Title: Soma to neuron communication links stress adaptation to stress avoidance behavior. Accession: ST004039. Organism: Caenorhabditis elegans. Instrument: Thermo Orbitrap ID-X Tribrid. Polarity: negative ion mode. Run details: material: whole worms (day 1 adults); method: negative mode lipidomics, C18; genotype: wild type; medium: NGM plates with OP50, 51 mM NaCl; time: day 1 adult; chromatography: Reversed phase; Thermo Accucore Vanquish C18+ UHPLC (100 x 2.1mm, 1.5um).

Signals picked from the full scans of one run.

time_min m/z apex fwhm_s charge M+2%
6.35 411.348 8.4e5 8 1 -
6.46 834.528 1.8e6 11 1 16
6.46 756.460 6.4e5 9 1 14
6.48 409.368 5.9e6 8 1 4
6.53 411.384 7.0e5 8 1 -
6.58 755.465 7.7e5 8 - -
6.61 884.544 3.9e7 11 1 17
6.63 309.280 7.6e5 8 1 -
6.68 538.411 4.7e6 6 1 6
6.79 564.344 4.9e6 9 1 7
6.79 346.177 1.6e6 9 1 -
6.79 517.266 1.3e6 11 1 13
6.86 297.280 4.4e6 9 1 2
6.86 810.507 1.4e6 9 1 14
6.89 872.543 1.7e6 9 1 16
6.99 441.358 7.4e5 8 1 -
7.01 782.476 2.2e6 9 1 14
7.04 860.544 1.6e7 14 1 17
7.09 822.528 1.1e6 11 1 14
7.14 297.280 7.6e6 8 1 2
7.17 848.544 2.4e6 11 1 16
7.19 618.477 1.4e6 9 1 7
7.19 731.465 7.9e5 9 1 11
7.19 563.235 6.9e5 11 1 14
7.22 383.353 1.4e6 11 1 4
7.24 425.363 1.9e7 8 1 4
7.29 886.559 1.8e7 12 1 16
7.42 881.517 3.2e6 8 1 17
7.42 798.528 1.1e6 17 1 11
7.44 810.528 5.7e6 9 1 12
7.50 409.311 4.4e6 8 1 4
7.52 758.476 1.8e6 8 1 13
7.55 837.547 2.3e6 15 - -
7.55 862.559 1.7e6 9 1 17
7.55 323.295 1.6e6 8 1 -
7.62 836.544 4.5e6 15 - -
7.62 874.559 8.8e5 12 1 18
7.62 838.550 6.6e5 15 1 -
7.67 886.559 1.4e7 11 1 16
7.80 784.492 2.2e6 8 1 14
